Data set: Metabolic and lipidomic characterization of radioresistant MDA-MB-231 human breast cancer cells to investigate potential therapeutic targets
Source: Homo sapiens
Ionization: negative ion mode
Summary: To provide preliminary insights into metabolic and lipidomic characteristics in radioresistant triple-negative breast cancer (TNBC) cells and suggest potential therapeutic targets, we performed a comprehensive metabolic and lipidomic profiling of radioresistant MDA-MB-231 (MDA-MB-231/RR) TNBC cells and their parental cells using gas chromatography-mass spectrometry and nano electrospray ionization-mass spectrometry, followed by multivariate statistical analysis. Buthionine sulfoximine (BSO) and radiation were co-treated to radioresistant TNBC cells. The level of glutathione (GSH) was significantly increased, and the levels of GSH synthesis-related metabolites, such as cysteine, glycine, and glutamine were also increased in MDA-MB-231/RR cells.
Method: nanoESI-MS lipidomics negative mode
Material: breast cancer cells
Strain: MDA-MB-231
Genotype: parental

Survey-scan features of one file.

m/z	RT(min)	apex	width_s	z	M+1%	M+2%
641.4	1.19	2.7e3	3	-	-	-
1097.2	1.19	2.7e3	4	-	-	-
655.0	1.19	2.6e3	4	-	-	-
638.0	1.19	2.6e3	7	-	-	-
577.3	1.19	2.5e3	2	-	-	-
619.9	1.19	2.4e3	3	-	-	-
829.5	1.19	2.4e3	4	-	-	-
648.2	1.19	2.3e3	6	-	-	-
615.7	1.19	6.1e3	4	-	-	-
630.3	1.19	4.3e3	11	-	-	-
598.1	1.19	3.7e3	11	-	-	-
634.2	1.19	3.3e3	7	-	-	-
648.0	1.19	2.7e3	4	-	-	-
507.1	1.19	2.5e3	6	-	-	-
506.8	1.19	2.4e3	5	-	-	-
560.1	1.19	5.6e3	7	-	-	-
606.4	1.19	4.4e3	1	-	-	-
560.2	1.19	5.2e3	7	-	-	-
560.4	1.19	4.5e3	3	-	-	-
834.7	1.19	4.2e3	3	-	-	-
552.1	1.19	3.2e3	5	-	-	-
1064.1	1.19	4.1e3	2	-	-	-
539.5	1.19	3.8e3	1	-	-	-
1067.2	1.19	3.7e3	1	-	-	-
619.2	1.19	3.6e3	4	-	-	-
512.1	1.19	3.2e3	5	-	-	-
591.1	1.19	3.0e3	10	-	-	-
889.6	1.19	2.9e3	8	1	48	-
612.2	1.20	6.0e3	5	-	-	-
582.2	1.20	6.0e3	4	-	-	-
631.1	1.20	4.5e3	4	-	-	-
805.4	1.20	4.3e3	6	-	-	-
761.9	1.20	3.4e3	7	-	-	-
805.0	1.20	3.2e3	4	-	-	-
1070.3	1.20	2.9e3	4	-	-	-
509.0	1.20	6.3e3	5	-	-	-
593.6	1.20	5.9e3	3	-	-	-
818.4	1.20	4.6e3	4	1	56	-
624.0	1.20	2.9e3	13	-	-	-
621.5	1.20	2.5e3	2	-	-	-
604.2	1.20	2.4e3	3	-	-	-
404.2	1.20	2.3e3	4	-	-	-
568.4	1.20	4.6e3	1	-	-	-
552.2	1.20	3.4e3	9	-	-	-
642.3	1.20	3.0e3	1	-	-	-
623.5	1.20	2.6e3	6	-	-	-
624.5	1.20	2.5e3	2	-	-	-
620.9	1.21	2.3e3	4	-	-	-
537.9	1.21	5.6e3	6	-	-	-
533.2	1.21	3.8e3	7	-	-	-
579.4	1.21	3.1e3	4	-	-	-
578.0	1.21	5.1e3	9	-	-	-
591.4	1.21	3.2e3	1	-	-	-
640.4	1.21	3.2e3	1	-	-	-
622.3	1.21	2.6e3	1	-	-	-
638.4	1.21	2.5e3	3	-	-	-
635.3	1.21	2.5e3	2	-	-	-
790.7	1.21	2.4e3	1	-	-	-
579.9	1.22	3.7e3	4	-	-	-
1038.9	1.22	2.9e3	2	-	-	-
835.3	1.22	4.1e3	3	-	-	-
615.1	1.22	3.7e3	9	-	-	-
818.8	1.22	2.8e3	1	-	-	-
790.3	1.22	4.4e3	8	-	-	-
806.3	1.22	4.1e3	7	-	-	-
1040.3	1.22	3.5e3	3	1	98	-
1069.0	1.22	3.4e3	3	-	-	-
595.8	1.22	3.2e3	1	-	-	-
599.4	1.22	3.1e3	16	-	-	-
548.1	1.22	2.8e3	7	-	-	-
871.7	1.22	2.4e3	1	-	-	-
1086.1	1.22	2.3e3	2	-	-	-
566.5	1.22	6.4e3	1	-	-	-
596.2	1.22	6.4e3	8	-	-	-
618.0	1.22	4.4e3	3	-	-	-
748.5	1.22	3.7e3	3	-	-	-
641.7	1.22	3.0e3	5	-	-	-
556.2	1.22	2.9e3	6	-	-	-
549.2	1.22	2.7e3	5	-	-	-
831.0	1.22	2.5e3	1	-	-	-
885.5	1.23	6.6e3	2	1	60	-
633.0	1.23	4.2e3	10	-	-	-
508.5	1.23	3.6e3	3	-	-	-
747.5	1.23	3.3e3	5	-	-	-
622.2	1.23	2.7e3	10	-	-	-
837.4	1.23	2.4e3	7	-	-	-
509.9	1.23	2.3e3	1	-	-	-
592.1	1.23	5.1e3	6	-	-	-
784.7	1.23	4.8e3	2	-	-	-
600.2	1.23	3.6e3	7	-	-	-
605.9	1.23	3.0e3	2	-	-	-
819.5	1.23	2.5e3	5	-	-	-
784.2	1.23	5.2e3	1	-	-	-
579.0	1.23	3.6e3	8	-	-	-
654.9	1.23	2.5e3	10	-	-	-
649.1	1.23	2.5e3	3	-	-	-
620.2	1.23	2.4e3	13	-	-	-
648.2	1.23	2.3e3	5	-	-	-
567.0	1.23	4.9e3	9	-	-	-
569.1	1.23	3.2e3	12	-	-	-
638.2	1.23	2.4e3	2	-	-	-
595.2	1.23	6.4e3	9	-	-	-
631.2	1.23	5.0e3	4	-	-	-
818.4	1.23	4.1e3	6	-	-	-
540.2	1.23	3.4e3	8	-	-	-
512.2	1.23	2.7e3	6	-	-	-
571.1	1.23	2.6e3	2	-	-	-
1040.6	1.23	2.6e3	3	-	-	-
605.0	1.23	2.5e3	7	-	-	-
627.4	1.23	2.4e3	1	-	-	-
484.2	1.23	2.3e3	10	-	-	-
887.6	1.24	5.7e3	5	-	-	-
580.2	1.24	4.6e3	10	-	-	-
640.0	1.24	4.4e3	11	-	-	-
581.2	1.24	3.6e3	9	-	-	-
1037.7	1.24	3.5e3	2	-	-	-
626.2	1.24	3.4e3	8	-	-	-
640.3	1.24	3.1e3	1	-	-	-
747.8	1.24	2.8e3	2	-	-	-
757.2	1.24	2.7e3	7	-	-	-
656.0	1.24	2.7e3	2	1	61	-
1060.7	1.24	2.6e3	4	-	-	-
605.2	1.24	2.3e3	1	-	-	-
759.1	1.24	5.6e3	2	-	-	-
831.7	1.24	5.0e3	9	1	78	-
613.4	1.24	5.0e3	5	-	-	-
576.0	1.24	3.6e3	4	-	-	-
510.7	1.24	3.5e3	2	-	-	-
1068.3	1.24	3.3e3	5	1	100	-
1038.2	1.24	3.0e3	1	-	-	-
658.1	1.24	3.0e3	4	-	-	-
792.5	1.24	2.6e3	7	1	50	-
845.6	1.24	2.5e3	1	1	67	-
816.6	1.24	2.3e3	4	-	-	-
784.2	1.24	6.1e3	10	-	-	-
558.5	1.24	5.6e3	1	-	-	-
508.8	1.24	4.5e3	2	-	-	-
836.6	1.24	3.5e3	3	-	-	-
810.9	1.24	3.1e3	3	-	-	-
1088.2	1.24	3.1e3	4	-	-	-
1089.6	1.24	2.9e3	5	1	91	-
648.4	1.24	2.8e3	3	-	-	-
1052.7	1.24	2.4e3	2	-	-	-
593.3	1.24	4.4e3	7	-	-	-
618.2	1.24	4.1e3	6	-	-	-
1041.1	1.24	3.6e3	2	-	-	-
597.3	1.24	3.3e3	4	-	-	-
1063.6	1.24	3.3e3	4	-	-	-
774.6	1.24	3.1e3	10	-	-	-
732.1	1.24	2.5e3	2	-	-	-
1035.2	1.24	2.4e3	8	-	-	-
611.8	1.25	6.3e3	12	-	-	-
535.8	1.25	5.8e3	1	-	-	-
592.2	1.25	5.1e3	7	-	-	-
632.9	1.25	5.0e3	7	-	-	-
594.9	1.25	4.9e3	3	-	-	-
718.6	1.25	4.0e3	5	-	-	-
1065.0	1.25	3.9e3	2	-	-	-
634.6	1.25	3.5e3	3	-	-	-
631.5	1.25	2.9e3	3	-	-	-
635.5	1.25	2.9e3	1	-	-	-
812.6	1.25	2.8e3	4	-	-	-
1063.1	1.25	2.6e3	4	-	-	-
576.5	1.25	2.6e3	2	-	-	-
617.7	1.25	2.3e3	1	-	-	-
510.8	1.25	4.1e3	2	-	-	-
834.8	1.25	3.1e3	2	-	-	-
624.2	1.25	3.1e3	2	-	-	-
888.6	1.25	3.8e3	3	-	-	-
748.6	1.25	2.9e3	2	-	-	-
593.3	1.25	3.9e3	10	-	-	-
861.7	1.25	2.8e3	3	-	-	-
773.6	1.25	2.4e3	4	-	-	-
761.1	1.25	6.5e3	8	-	-	-
790.3	1.25	4.0e3	4	1	59	-
643.4	1.25	2.4e3	2	-	-	-
609.7	1.26	6.6e3	4	-	-	-
511.0	1.26	4.2e3	8	-	-	-
550.2	1.26	3.8e3	12	-	-	-
569.3	1.26	3.2e3	7	-	-	-
578.7	1.26	3.0e3	1	-	-	-
507.1	1.26	2.9e3	11	-	-	-
719.6	1.26	2.4e3	8	-	-	-
404.2	1.26	2.3e3	5	-	-	-
838.4	1.26	2.3e3	6	-	-	-
580.5	1.26	4.2e3	4	-	-	-
617.0	1.26	4.1e3	11	-	-	-
549.1	1.26	2.8e3	10	-	-	-
506.8	1.26	2.5e3	1	-	-	-
636.7	1.26	2.5e3	7	-	-	-
533.8	1.26	2.5e3	2	-	-	-
837.0	1.26	2.3e3	2	-	-	-
758.4	1.26	6.0e3	3	-	-	-
1066.2	1.26	4.8e3	4	-	-	-
886.8	1.26	4.7e3	1	-	-	-
747.7	1.26	3.9e3	1	-	-	-
591.2	1.26	3.9e3	2	-	-	-
783.1	1.26	3.6e3	3	-	-	-
790.5	1.26	3.6e3	1	-	-	-
634.1	1.26	3.6e3	11	-	-	-
1012.4	1.26	3.3e3	4	-	-	-
616.7	1.26	2.9e3	2	-	-	-
642.1	1.26	2.9e3	3	-	-	-
638.9	1.26	2.6e3	5	-	-	-
1036.4	1.26	2.4e3	1	-	-	-
857.6	1.26	2.3e3	4	1	73	-
557.1	1.26	5.9e3	12	-	-	-
632.3	1.26	4.6e3	12	-	-	-
632.6	1.26	4.1e3	5	-	-	-
597.9	1.26	3.2e3	10	-	-	-
621.2	1.26	3.0e3	3	-	-	-
599.5	1.26	2.8e3	8	-	-	-
1090.2	1.26	2.5e3	3	-	-	-
578.3	1.26	5.8e3	3	-	-	-
589.3	1.26	4.3e3	3	-	-	-
596.6	1.26	4.3e3	1	-	-	-
640.3	1.26	3.7e3	2	-	-	-
626.2	1.26	3.6e3	6	1	55	-
750.5	1.26	2.9e3	7	-	-	-
666.2	1.26	2.8e3	4	-	-	-
553.1	1.26	2.5e3	3	1	58	-
599.2	1.26	2.5e3	9	-	-	-
582.1	1.27	6.0e3	7	-	-	-
612.2	1.27	5.7e3	14	-	-	-
600.2	1.27	3.7e3	5	-	-	-
1111.7	1.27	2.5e3	2	-	-	-
635.0	1.27	3.3e3	3	-	-	-
633.9	1.27	2.6e3	1	-	-	-
534.5	1.27	5.2e3	1	-	-	-
613.2	1.27	4.3e3	2	-	-	-
509.1	1.27	6.2e3	8	-	-	-
556.9	1.27	5.7e3	8	-	-	-
757.6	1.27	3.4e3	2	-	-	-
512.2	1.27	3.0e3	7	-	-	-
1111.2	1.27	2.4e3	4	-	-	-
791.4	1.27	2.3e3	5	-	-	-
582.4	1.28	6.4e3	7	-	-	-
1064.6	1.28	4.5e3	9	-	-	-
617.1	1.28	4.5e3	5	-	-	-
831.1	1.28	3.6e3	3	-	-	-
629.8	1.28	2.7e3	6	-	-	-
1014.5	1.28	2.4e3	6	-	-	-
654.9	1.28	2.3e3	11	-	-	-
759.0	1.28	5.9e3	6	-	-	-
539.0	1.28	4.8e3	10	-	-	-
558.2	1.28	4.7e3	8	-	-	-
863.8	1.28	3.7e3	2	-	-	-
591.6	1.28	2.8e3	1	-	-	-
512.2	1.28	2.6e3	10	-	-	-
619.2	1.28	2.4e3	2	-	-	-
611.5	1.28	6.3e3	4	-	-	-
561.7	1.28	6.2e3	1	-	-	-
607.4	1.28	5.4e3	5	-	-	-
718.6	1.28	3.5e3	2	-	-	-
549.0	1.28	2.8e3	3	-	-	-
549.7	1.28	2.7e3	2	-	-	-
835.3	1.28	5.1e3	1	1	75	-
641.5	1.28	2.8e3	9	-	-	-
588.0	1.28	6.2e3	17	-	-	-
1088.5	1.28	3.3e3	4	1	71	-
634.2	1.28	3.1e3	5	-	-	-
864.4	1.28	2.5e3	4	-	-	-
805.1	1.28	2.5e3	2	-	-	-
862.6	1.28	2.4e3	3	-	-	-
594.9	1.29	4.1e3	1	-	-	-
510.1	1.29	3.6e3	8	-	-	-
1012.7	1.29	3.3e3	2	1	71	-
597.1	1.29	3.0e3	3	-	-	-
1063.3	1.29	3.0e3	2	-	-	-
635.9	1.29	2.5e3	6	-	-	-
776.5	1.29	2.5e3	4	-	-	-
840.3	1.29	2.3e3	1	-	-	-
578.2	1.29	6.0e3	2	-	-	-
1067.7	1.29	5.0e3	2	-	-	-
1064.1	1.29	3.8e3	6	-	-	-
635.3	1.29	3.2e3	3	-	-	-
550.8	1.29	2.5e3	3	-	-	-
831.5	1.29	5.2e3	14	-	-	-
1084.8	1.29	3.2e3	1	-	-	-
1086.9	1.29	3.0e3	7	-	-	-
747.8	1.29	3.0e3	1	-	-	-
1060.7	1.29	2.9e3	9	-	-	-
861.6	1.29	3.5e3	4	-	-	-
1064.2	1.29	3.4e3	2	-	-	-
1037.0	1.29	3.0e3	5	1	104	-
888.6	1.29	2.9e3	3	-	-	-
844.4	1.29	2.7e3	7	-	-	-
1083.9	1.29	2.5e3	11	-	-	-
622.4	1.29	2.5e3	9	-	-	-
1094.3	1.29	2.4e3	4	-	-	-
649.1	1.29	2.3e3	4	-	-	-
613.0	1.29	4.6e3	1	-	-	-
864.6	1.29	3.0e3	9	-	-	-
1090.4	1.29	2.8e3	9	-	-	-
1042.1	1.29	2.6e3	1	1	74	-
625.0	1.29	2.4e3	4	-	-	-
540.1	1.30	3.5e3	8	-	-	-
507.4	1.30	2.5e3	3	-	-	-
606.6	1.30	6.1e3	6	-	-	-
556.7	1.30	4.6e3	8	-	-	-
591.7	1.30	4.3e3	3	-	-	-
805.5	1.30	4.0e3	12	-	-	-
834.1	1.30	3.8e3	4	-	-	-
557.6	1.30	3.4e3	3	-	-	-
533.3	1.30	3.3e3	3	-	-	-
1096.7	1.30	2.6e3	4	1	101	-
883.5	1.30	2.4e3	5	-	-	-
560.1	1.30	5.3e3	8	-	-	-
833.5	1.30	4.4e3	12	-	-	-
816.3	1.30	2.8e3	8	1	67	-
749.6	1.30	2.4e3	3	-	-	-
1091.8	1.30	2.4e3	2	1	72	-
595.9	1.30	5.3e3	3	-	-	-
511.2	1.30	4.5e3	4	-	-	-
576.1	1.30	3.7e3	8	-	-	-
844.4	1.30	2.6e3	5	-	-	-
637.0	1.30	2.4e3	5	-	-	-
657.4	1.30	2.3e3	2	-	-	-
535.8	1.31	5.1e3	1	-	-	-
614.5	1.31	3.7e3	1	-	-	-
819.4	1.31	3.2e3	4	-	-	-
623.9	1.31	3.1e3	10	-	-	-
1086.2	1.31	2.8e3	3	-	-	-
538.3	1.31	5.6e3	6	-	-	-
550.2	1.31	3.6e3	7	-	-	-
811.3	1.31	3.5e3	3	-	-	-
835.9	1.31	3.1e3	1	-	-	-
830.5	1.31	2.8e3	6	-	-	-
577.1	1.31	2.8e3	6	-	-	-
781.9	1.31	2.4e3	4	-	-	-
887.6	1.31	5.8e3	4	-	-	-
596.4	1.31	5.4e3	2	-	-	-
762.2	1.31	4.4e3	8	-	-	-
551.2	1.31	3.8e3	6	-	-	-
552.1	1.31	3.7e3	9	-	-	-
1061.5	1.31	3.5e3	6	-	-	-
1060.6	1.31	2.8e3	16	-	-	-
589.0	1.31	4.9e3	12	-	-	-
600.2	1.31	4.3e3	7	-	-	-
568.5	1.31	4.0e3	1	-	-	-
1062.2	1.31	3.3e3	9	-	-	-
804.3	1.31	2.7e3	8	-	-	-
837.5	1.31	2.4e3	7	-	-	-
607.4	1.31	5.4e3	3	-	-	-
790.4	1.31	5.0e3	6	-	-	-
1039.6	1.31	4.1e3	4	-	-	-
806.3	1.31	3.8e3	3	-	-	-
556.4	1.31	3.6e3	7	-	-	-
1068.8	1.31	3.2e3	7	-	-	-
636.2	1.31	2.9e3	5	-	-	-
784.0	1.32	6.3e3	5	-	-	-
761.7	1.32	4.3e3	2	-	-	-
776.5	1.32	2.9e3	8	1	63	-
862.6	1.32	2.6e3	5	-	-	-
719.6	1.32	2.5e3	2	-	-	-
820.4	1.32	2.4e3	1	-	-	-
775.5	1.32	2.3e3	5	-	-	-
561.7	1.32	6.5e3	3	-	-	-
630.8	1.32	4.6e3	9	-	-	-
748.6	1.32	3.4e3	3	-	-	-
1036.6	1.32	2.7e3	8	-	-	-
818.4	1.32	4.4e3	6	-	-	-
580.2	1.32	4.3e3	6	-	-	-
630.4	1.32	4.3e3	6	-	-	-
1038.7	1.32	3.7e3	11	-	-	-
889.6	1.32	2.9e3	5	-	-	-
634.8	1.32	2.6e3	2	-	-	-
889.6	1.32	2.6e3	7	-	-	-
650.3	1.32	2.6e3	2	-	-	-
558.1	1.32	4.4e3	5	-	-	-
626.3	1.32	3.9e3	4	1	52	-
644.4	1.32	2.5e3	2	-	-	-
595.2	1.32	6.2e3	3	-	-	-
565.8	1.32	6.0e3	4	-	-	-
609.5	1.32	5.6e3	2	-	-	-
567.2	1.32	4.6e3	8	-	-	-
831.2	1.32	4.4e3	3	-	-	-
1036.7	1.32	3.4e3	6	-	-	-
569.2	1.32	3.2e3	9	1	54	-
618.9	1.32	2.8e3	6	-	-	-
816.6	1.32	2.7e3	2	-	-	-
1070.3	1.32	2.7e3	2	-	-	-
829.7	1.32	2.5e3	1	-	-	-
864.8	1.32	2.4e3	2	-	-	-
1109.2	1.32	2.4e3	1	-	-	-
887.5	1.33	6.6e3	4	-	-	-
757.8	1.33	6.4e3	7	-	-	-
578.0	1.33	5.2e3	8	-	-	-
810.0	1.33	5.2e3	1	-	-	-
747.6	1.33	4.5e3	3	1	69	-
1066.0	1.33	3.8e3	2	-	-	-
886.5	1.33	3.8e3	2	-	-	-
641.1	1.33	3.5e3	4	-	-	-
1040.3	1.33	3.4e3	4	-	-	-
641.9	1.33	2.9e3	9	-	-	-
1085.7	1.33	2.7e3	1	-	-	-
1094.5	1.33	2.6e3	4	-	-	-
597.1	1.33	3.7e3	7	-	-	-
600.0	1.33	3.7e3	4	-	-	-
836.7	1.33	3.6e3	3	-	-	-
